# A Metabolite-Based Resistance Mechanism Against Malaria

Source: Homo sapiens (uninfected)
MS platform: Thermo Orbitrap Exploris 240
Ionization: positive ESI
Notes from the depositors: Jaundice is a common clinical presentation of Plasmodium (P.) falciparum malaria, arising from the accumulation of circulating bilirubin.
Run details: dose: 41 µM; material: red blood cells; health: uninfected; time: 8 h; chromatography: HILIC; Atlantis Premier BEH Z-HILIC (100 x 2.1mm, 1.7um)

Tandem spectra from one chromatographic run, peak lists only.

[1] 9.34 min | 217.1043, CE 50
55.117  434; 217.104  999

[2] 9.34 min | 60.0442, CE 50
42.034  22; 43.018  391; 51.151  15; 60.044  999

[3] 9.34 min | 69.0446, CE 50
49.244  103; 60.547  98; 64.640  96; 67.514  103; 69.045  999

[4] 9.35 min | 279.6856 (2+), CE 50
60.081  51; 67.054  58; 70.065  167; 84.081  237; 120.081  231; 166.086  50; 183.149  185; 206.152  398; 279.686  999; 306.217  128

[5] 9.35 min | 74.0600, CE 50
46.065  999; 74.060  53

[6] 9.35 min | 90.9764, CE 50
40.767  724; 42.797  742; 52.870  670; 68.755  999

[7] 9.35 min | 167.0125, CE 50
84.960  999; 91.916  474; 139.124  572

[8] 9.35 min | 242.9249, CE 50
53.263  939; 59.581  810; 76.247  866; 81.026  919; 87.622  999; 148.675  906; 171.109  885

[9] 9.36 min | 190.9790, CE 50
66.154  904; 99.565  999; 112.130  847; 155.855  845

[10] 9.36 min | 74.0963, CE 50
46.065  99; 74.096  999

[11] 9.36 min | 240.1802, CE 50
104.728  666; 105.007  999; 119.763  789

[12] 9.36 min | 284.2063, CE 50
56.022  810; 60.325  915; 77.662  999; 190.769  894

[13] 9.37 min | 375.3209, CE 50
58.461  870; 69.591  900; 87.092  841; 111.210  999; 112.150  968; 146.736  914

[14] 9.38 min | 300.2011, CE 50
94.002  775; 126.845  754; 144.818  795; 199.868  999; 253.952  790

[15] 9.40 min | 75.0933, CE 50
46.065  702; 47.068  999; 62.220  213

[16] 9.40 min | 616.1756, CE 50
67.032  249; 67.916  308; 153.073  292; 319.979  303; 497.143  703; 498.150  819; 557.167  935; 616.180  999

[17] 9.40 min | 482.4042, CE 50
162.030  879; 181.867  967; 220.840  931; 344.834  999; 412.962  963

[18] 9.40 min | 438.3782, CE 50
51.144  869; 51.985  851; 52.522  816; 72.948  829; 80.826  837; 182.516  999

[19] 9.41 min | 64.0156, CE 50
50.171  910; 52.611  999

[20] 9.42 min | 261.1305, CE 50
62.611  539; 64.385  578; 103.627  612; 107.549  585; 110.177  819; 261.133  999

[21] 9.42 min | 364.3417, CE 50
110.955  872; 138.052  995; 180.842  914; 261.293  941; 276.997  999

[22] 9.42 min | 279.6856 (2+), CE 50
60.081  58; 70.065  125; 84.081  210; 120.080  180; 183.149  172; 195.150  45; 206.152  411; 240.171  48; 279.686  999; 306.218  128

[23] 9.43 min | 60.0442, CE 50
40.287  10; 42.034  18; 43.018  353; 48.659  10; 60.044  999

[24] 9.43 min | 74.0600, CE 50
46.065  999

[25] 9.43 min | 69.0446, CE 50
41.726  95; 47.232  94; 50.308  107; 69.045  999

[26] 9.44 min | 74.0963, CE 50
46.065  99; 74.096  999

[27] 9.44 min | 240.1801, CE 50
60.812  999; 62.077  850; 68.107  842; 128.808  907

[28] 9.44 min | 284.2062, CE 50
57.302  904; 61.882  938; 103.442  999; 109.420  927; 146.477  965

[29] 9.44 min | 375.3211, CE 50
50.374  764; 69.865  802; 98.260  906; 99.018  914; 241.317  999

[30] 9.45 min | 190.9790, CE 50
53.669  999; 59.217  735; 59.594  916; 64.367  783; 71.853  863; 157.591  858

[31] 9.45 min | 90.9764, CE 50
47.463  999

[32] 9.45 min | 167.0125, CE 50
42.058  430; 84.960  999; 103.017  448; 158.077  492

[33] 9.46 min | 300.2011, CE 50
51.251  843; 71.318  825; 116.791  815; 140.379  851; 191.609  999; 258.395  907; 292.358  987

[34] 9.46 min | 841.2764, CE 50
110.071  999; 142.867  558; 285.206  509; 483.259  531; 486.491  623; 790.122  634

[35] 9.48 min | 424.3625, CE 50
50.044  807; 70.526  999; 112.616  863; 129.353  874; 152.576  916; 153.133  861; 197.359  985; 212.411  784; 336.133  872

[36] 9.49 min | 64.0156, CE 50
46.960  917; 49.781  950; 54.450  999

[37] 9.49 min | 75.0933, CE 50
46.065  999; 47.068  984; 49.493  303; 54.082  291

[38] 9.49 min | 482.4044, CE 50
89.060  975; 106.119  953; 162.104  999; 200.855  951; 334.050  944

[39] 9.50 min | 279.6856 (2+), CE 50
60.081  60; 67.054  51; 70.065  161; 84.081  236; 120.081  231; 183.149  174; 206.152  455; 206.654  52; 279.686  999; 306.218  152

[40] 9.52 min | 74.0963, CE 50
46.065  110; 74.096  999

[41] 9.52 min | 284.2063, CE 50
61.691  331; 74.818  376; 80.540  405; 92.859  285; 96.340  297; 202.384  309; 239.107  999

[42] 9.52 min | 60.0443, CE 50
42.034  30; 43.018  356; 43.611  10; 60.044  999

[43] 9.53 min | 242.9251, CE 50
61.724  889; 91.168  901; 141.673  999

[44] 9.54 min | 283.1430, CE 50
131.118  144; 150.817  67; 239.106  999

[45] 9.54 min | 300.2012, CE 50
139.168  795; 146.857  717; 184.017  776; 242.811  734; 292.111  999

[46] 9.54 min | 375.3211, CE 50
54.010  934; 107.872  861; 189.795  938; 328.892  999

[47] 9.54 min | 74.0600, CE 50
46.065  999; 74.060  45

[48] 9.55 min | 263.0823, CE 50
64.195  137; 68.507  146; 73.485  126; 93.258  131; 127.524  139; 131.743  135; 158.447  122; 231.209  147; 232.527  126; 263.084  999

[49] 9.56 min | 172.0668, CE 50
41.055  311; 49.912  318; 60.057  520; 67.054  704; 77.028  999; 103.924  422; 109.101  553; 126.101  563

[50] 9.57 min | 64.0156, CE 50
42.939  999; 51.602  910

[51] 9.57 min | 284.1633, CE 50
51.923  222; 76.059  219; 88.015  181; 196.054  227; 240.108  925; 241.100  999

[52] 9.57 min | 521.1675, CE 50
79.018  18; 79.907  20; 85.035  22; 99.087  20; 261.088  75; 283.070  999; 283.110  30

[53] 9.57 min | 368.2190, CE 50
57.691  869; 65.498  890; 68.528  865; 94.589  980; 131.752  778; 217.463  999

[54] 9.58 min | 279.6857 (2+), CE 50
60.081  64; 70.065  124; 84.081  197; 120.081  225; 138.092  57; 183.149  201; 206.152  385; 240.171  53; 279.686  999; 306.216  101

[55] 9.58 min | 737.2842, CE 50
157.133  45; 174.020  11; 261.088  999

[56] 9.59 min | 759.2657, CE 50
90.925  10; 239.107  11; 261.088  90; 283.028  22; 283.070  999; 439.486  10; 466.881  10; 521.163  20

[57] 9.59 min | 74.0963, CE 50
46.065  101; 74.096  999

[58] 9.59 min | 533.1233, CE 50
187.037  12; 201.016  22; 234.967  27; 262.999  19; 264.979  34; 293.010  50; 295.025  999; 336.052  65; 533.123  43

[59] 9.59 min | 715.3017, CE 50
79.099  11; 84.081  14; 88.076  48; 112.099  23; 131.118  130; 143.118  18; 152.038  36; 179.818  11; 237.091  12; 239.106  999

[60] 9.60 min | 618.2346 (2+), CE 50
131.065  547; 261.088  999; 284.552  361; 476.435  379

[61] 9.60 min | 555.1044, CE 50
68.251  74; 79.380  78; 103.726  68; 192.424  74; 197.065  81; 258.965  89; 317.008  999

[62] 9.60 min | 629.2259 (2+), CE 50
144.117  321; 146.094  363; 204.800  327; 242.420  340; 261.088  999; 283.071  539; 336.042  410; 521.157  401; 609.158  362; 1252.564  423

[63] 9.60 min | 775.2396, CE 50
277.056  149; 278.845  65; 297.021  235; 299.047  999; 407.024  158; 503.037  65; 535.120  82; 537.124  199

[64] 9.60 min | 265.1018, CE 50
55.557  51; 72.470  42; 114.072  158; 116.209  47; 134.941  51; 247.092  999

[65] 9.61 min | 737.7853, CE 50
157.133  39; 261.088  999; 262.090  45

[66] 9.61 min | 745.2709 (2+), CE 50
168.719  115; 175.431  107; 228.426  166; 261.088  999; 277.061  447; 298.213  111; 467.379  116; 499.767  120; 507.172  274; 690.885  108

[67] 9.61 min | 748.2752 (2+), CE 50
261.087  831; 283.070  999; 362.235  153

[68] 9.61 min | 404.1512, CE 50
68.054  153; 74.024  170; 179.111  141; 232.829  171; 239.106  999

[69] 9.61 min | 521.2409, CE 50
166.844  43; 261.090  71; 265.313  51; 283.070  999

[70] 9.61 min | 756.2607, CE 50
112.080  384; 277.060  999; 278.062  403; 279.057  894; 280.065  448; 283.072  447; 428.335  380; 435.927  336; 477.464  360

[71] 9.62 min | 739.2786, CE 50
95.099  51; 122.016  45; 137.959  38; 246.096  37; 261.088  999; 262.091  506; 263.084  479; 264.087  192; 478.450  38; 503.864  36

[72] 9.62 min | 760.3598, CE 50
88.987  91; 239.106  297; 283.070  999; 284.074  445; 333.296  70

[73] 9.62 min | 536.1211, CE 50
296.024  449; 297.022  617; 298.022  999; 467.703  57; 536.122  165

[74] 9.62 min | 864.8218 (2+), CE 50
157.133  72; 261.088  999; 262.090  104; 277.062  572; 278.064  105; 330.451  68; 436.439  74; 499.187  151; 1164.207  83; 1285.505  73

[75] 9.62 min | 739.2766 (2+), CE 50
157.133  49; 261.088  999; 262.091  174; 262.125  12; 263.084  409; 263.129  11; 501.186  14

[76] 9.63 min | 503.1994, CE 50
159.881  45; 182.836  49; 221.095  62; 239.106  448; 247.092  999; 263.083  78; 276.063  50

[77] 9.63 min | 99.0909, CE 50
57.368  835; 66.072  890; 68.780  978; 68.987  999; 70.107  796; 99.092  893

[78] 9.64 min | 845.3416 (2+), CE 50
153.247  121; 170.463  132; 185.331  154; 186.426  111; 210.232  129; 239.106  999; 261.088  834; 340.864  119; 432.369  125; 975.204  134

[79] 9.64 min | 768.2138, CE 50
157.134  552; 209.951  221; 262.008  727; 292.026  999; 293.026  657; 333.053  228; 448.141  339; 499.099  256; 530.123  629

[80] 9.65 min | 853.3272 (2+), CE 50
160.878  66; 228.422  112; 239.106  999; 240.110  128; 241.105  88; 260.165  66; 277.062  424; 515.152  105; 616.179  148

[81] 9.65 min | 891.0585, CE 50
131.420  999; 216.339  971; 251.498  785; 279.657  892; 699.463  979

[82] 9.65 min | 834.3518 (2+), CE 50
166.070  65; 201.241  79; 239.106  999; 307.253  69

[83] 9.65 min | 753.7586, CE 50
277.061  999; 278.063  74; 295.066  20; 318.078  19; 515.151  83; 621.524  18

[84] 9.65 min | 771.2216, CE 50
103.919  121; 218.925  108; 295.027  115; 296.024  579; 297.021  999; 298.022  878; 346.866  113; 534.119  127; 535.118  159; 536.125  331

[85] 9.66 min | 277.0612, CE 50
252.097  15; 277.062  999

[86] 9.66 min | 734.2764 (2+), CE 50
152.432  74; 203.510  71; 239.106  999; 239.133  108; 277.053  540; 490.192  75; 515.150  630; 567.321  68; 1180.000  73; 1290.226  70

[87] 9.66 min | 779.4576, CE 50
202.984  797; 237.899  900; 303.017  999; 455.494  867; 480.533  889

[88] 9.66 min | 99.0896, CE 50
40.233  999; 41.492  892; 45.559  967; 56.061  807; 95.947  949

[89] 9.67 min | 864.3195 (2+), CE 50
204.176  120; 249.641  106; 261.089  999; 277.062  495; 278.065  160; 323.761  114; 333.873  111; 625.174  126; 1327.452  126

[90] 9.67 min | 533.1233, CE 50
187.037  13; 201.017  15; 234.967  31; 262.999  17; 264.980  38; 293.010  54; 295.025  999; 336.052  64; 533.125  46

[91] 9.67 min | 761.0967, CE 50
191.107  490; 283.069  999; 350.868  457; 359.882  465; 523.094  604

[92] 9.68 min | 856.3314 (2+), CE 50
153.550  178; 167.076  196; 177.816  193; 261.088  999; 848.323  178; 1012.078  196

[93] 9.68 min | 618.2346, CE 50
261.087  999; 304.297  573; 407.102  619; 465.699  583; 527.264  727

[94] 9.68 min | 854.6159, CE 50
131.118  91; 199.931  78; 239.106  999; 240.109  90; 245.202  89; 277.061  501; 279.059  102; 364.960  87; 495.792  82; 616.175  129

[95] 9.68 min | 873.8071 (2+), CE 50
156.801  200; 277.062  999; 279.057  233; 330.717  224

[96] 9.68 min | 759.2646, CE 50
102.102  62; 239.105  180; 273.177  66; 283.069  999; 362.815  66; 401.461  71; 589.254  91

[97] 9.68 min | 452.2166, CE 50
60.081  720; 84.992  287; 101.067  298; 155.046  537; 205.153  261; 214.118  999; 230.053  259; 336.146  276

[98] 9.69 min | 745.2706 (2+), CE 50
151.966  222; 217.223  190; 261.088  999; 277.062  396; 384.452  212; 419.567  189; 662.482  221

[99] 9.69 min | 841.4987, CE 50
95.862  930; 144.431  767; 164.432  999; 167.875  753; 252.212  965

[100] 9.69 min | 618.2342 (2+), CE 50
153.999  620; 261.088  999

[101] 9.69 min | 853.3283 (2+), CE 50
216.218  98; 228.431  96; 239.106  999; 240.108  165; 277.061  560; 279.058  139; 515.159  99; 612.707  109; 952.953  104

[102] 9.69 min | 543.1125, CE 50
63.961  125; 128.094  175; 261.090  145; 303.006  123; 305.016  999; 543.114  275

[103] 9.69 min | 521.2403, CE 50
72.958  221; 154.900  254; 167.162  244; 283.071  999; 433.684  256; 493.043  259

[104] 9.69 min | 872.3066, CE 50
103.760  135; 146.289  151; 241.434  139; 277.062  999; 281.865  134; 481.962  136

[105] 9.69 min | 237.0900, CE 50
52.901  291; 97.076  916; 128.095  999; 145.149  305; 219.230  271

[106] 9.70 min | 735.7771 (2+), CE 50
239.107  999; 240.110  298; 241.106  240; 277.053  440; 422.135  208; 515.154  539; 516.151  220; 517.152  323; 553.520  215; 821.581  222

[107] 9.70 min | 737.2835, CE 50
157.133  43; 261.088  999

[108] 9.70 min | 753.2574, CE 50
277.061  999; 295.064  18; 318.080  11; 515.153  99

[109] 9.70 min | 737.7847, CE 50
157.133  41; 261.088  999; 262.090  62

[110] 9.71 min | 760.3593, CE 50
120.921  177; 226.742  177; 237.056  167; 239.106  999; 283.071  517; 284.074  184; 384.390  199

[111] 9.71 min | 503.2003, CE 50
102.966  37; 114.072  47; 132.139  39; 217.962  36; 221.098  59; 222.942  39; 239.106  371; 247.092  999; 263.085  54; 265.102  110

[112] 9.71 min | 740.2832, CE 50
157.133  64; 172.994  44; 261.088  999; 262.090  504; 263.084  434; 264.088  199; 365.754  39; 536.397  47; 665.208  42

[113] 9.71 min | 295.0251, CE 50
61.898  99; 171.007  96; 248.999  92; 251.909  104; 293.014  113; 295.026  999

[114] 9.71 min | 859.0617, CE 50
154.840  850; 176.225  972; 217.873  761; 223.191  820; 498.524  999; 645.431  910

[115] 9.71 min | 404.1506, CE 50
81.529  205; 94.212  212; 131.361  216; 239.105  999; 332.996  218

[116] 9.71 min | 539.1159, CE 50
68.966  41; 97.076  50; 128.095  141; 219.113  40; 270.972  90; 299.004  102; 301.019  999; 461.528  42; 539.121  141

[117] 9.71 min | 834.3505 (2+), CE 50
239.106  999; 240.109  167; 490.117  96

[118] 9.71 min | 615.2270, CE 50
135.903  213; 239.107  999; 277.053  674; 295.064  265; 368.930  260; 515.152  734; 567.340  227
